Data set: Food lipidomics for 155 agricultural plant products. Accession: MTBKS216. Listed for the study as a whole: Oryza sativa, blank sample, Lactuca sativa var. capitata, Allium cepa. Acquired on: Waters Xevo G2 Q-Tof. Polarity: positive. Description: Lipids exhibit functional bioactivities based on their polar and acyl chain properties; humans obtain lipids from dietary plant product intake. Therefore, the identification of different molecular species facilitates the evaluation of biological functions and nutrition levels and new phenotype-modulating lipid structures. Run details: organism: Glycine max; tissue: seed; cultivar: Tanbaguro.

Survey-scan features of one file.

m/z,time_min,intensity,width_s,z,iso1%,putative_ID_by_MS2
905.2202,9.73,6.5e3,11,-,-,
1020.9145,9.73,4.7e3,13,1,69,
974.8827,9.73,4.0e3,17,-,-,
925.7577,9.77,3.9e3,11,-,-,
975.8717,9.77,3.4e3,17,1,41,
909.7799,9.80,7.1e3,17,-,-,
910.7973,9.80,4.2e3,15,1,27,
931.7449,9.80,3.7e3,17,-,-,
930.8472,9.83,6.3e5,12,1,63,
971.8741,9.83,2.1e4,12,1,71,
980.8610,9.83,1.2e4,12,1,70,
935.8007,9.87,1.0e4,8,1,59,
1001.8925,9.87,3.2e3,10,-,-,
1046.9214,9.87,3.1e3,12,1,56,
968.8621,9.90,4.5e4,8,1,67,TG 59:5; C62H110O6 [M+NH4]+
892.8303,9.90,1.6e4,8,-,-,TG 53:1; C56H106O6 [M+NH4]+
956.8621,9.97,9.5e5,10,1,67,TG 58:4; C61H110O6 [M+NH4]+
997.8885,9.97,2.9e4,10,1,72,C63H117N2O6+
1000.8982,9.97,3.8e3,16,-,-,
1072.9464,9.97,3.4e3,10,-,-,
961.8186,10.01,1.2e4,14,1,69,
1026.9040,10.01,3.5e3,10,1,97,
985.9000,10.01,3.4e3,8,-,-,
999.9206,10.01,2.9e3,14,-,-,
918.8460,10.04,3.6e4,10,1,63,C58H112NO6+
977.7914,10.04,5.5e3,10,1,63,
896.7648,10.07,9.1e3,7,1,44,
894.7498,10.07,3.7e3,12,1,45,
944.8609,10.10,4.6e4,8,1,67,TG 57:3; C60H110O6 [M+NH4]+
880.8321,10.10,3.6e3,8,1,68,
947.8723,10.13,1.1e4,10,1,62,
912.8089,10.13,4.4e3,8,1,33,
948.8947,10.13,4.1e3,12,-,-,
988.8407,10.13,2.2e3,14,-,-,
906.8458,10.17,2.5e5,10,1,63,TG 54:1; C57H108O6 [M+NH4]+
982.8773,10.17,1.3e5,8,1,68,TG 60:5; C63H112O6 [M+NH4]+
1024.9060,10.17,4.4e3,8,-,-,
970.8770,10.23,1.4e5,8,1,67,TG 59:4; C62H112O6 [M+NH4]+
1011.8989,10.23,4.2e3,10,1,80,
976.8611,10.23,2.7e3,12,-,-,
